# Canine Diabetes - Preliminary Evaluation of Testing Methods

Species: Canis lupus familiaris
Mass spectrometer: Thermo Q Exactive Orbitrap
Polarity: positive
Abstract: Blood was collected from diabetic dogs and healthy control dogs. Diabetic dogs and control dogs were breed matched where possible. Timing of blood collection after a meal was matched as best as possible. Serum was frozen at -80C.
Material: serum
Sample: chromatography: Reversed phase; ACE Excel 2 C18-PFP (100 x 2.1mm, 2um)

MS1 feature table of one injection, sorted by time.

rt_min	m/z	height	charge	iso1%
2.33	246.0054	1.2e5	-	-
2.33	195.0242	1.1e5	-	-
2.33	265.0590	1.1e5	-	-
2.33	263.0205	1.0e5	-	-
2.33	108.0417	1.0e5	-	-
2.33	203.0024	9.3e4	-	-
2.33	235.0119	9.1e4	-	-
2.33	99.0203	9.0e4	-	-
2.33	509.1597	8.3e4	-	-
2.35	160.1329	3.2e5	1	10
2.37	172.9565	9.1e4	-	-
2.38	147.0761	5.6e5	-	-
2.38	129.0657	3.5e5	-	-
2.38	169.0581	9.8e4	-	-
2.40	86.0601	2.9e5	-	-
2.40	157.0854	7.9e4	-	-
2.41	125.0024	2.4e5	-	-
2.41	166.9861	2.1e5	-	-
2.41	121.0719	1.3e5	-	-
2.41	153.9556	1.1e5	-	-
2.41	233.1126	1.0e5	-	-
2.41	187.9637	9.5e4	-	-
2.41	134.9576	8.4e4	-	-
2.41	123.0551	8.0e4	-	-
2.42	83.0216	3.2e5	-	-
2.42	156.0419	1.4e5	-	-
2.42	148.0185	1.4e5	-	-
2.42	200.9719	1.1e5	-	-
2.42	149.9403	1.0e5	-	-
2.42	129.0911	9.6e4	-	-
2.42	187.0396	7.8e4	-	-
2.44	143.1177	2.6e5	-	-
2.44	88.5248	1.1e5	-	-
2.44	187.9865	8.0e4	-	-
2.45	126.9896	1.5e5	-	-
2.45	144.9610	1.0e5	-	-
2.45	146.9372	9.6e4	-	-
2.46	96.1591	6.8e5	-	-
2.46	160.1075	4.7e5	-	-
2.48	175.0219	4.2e5	-	-
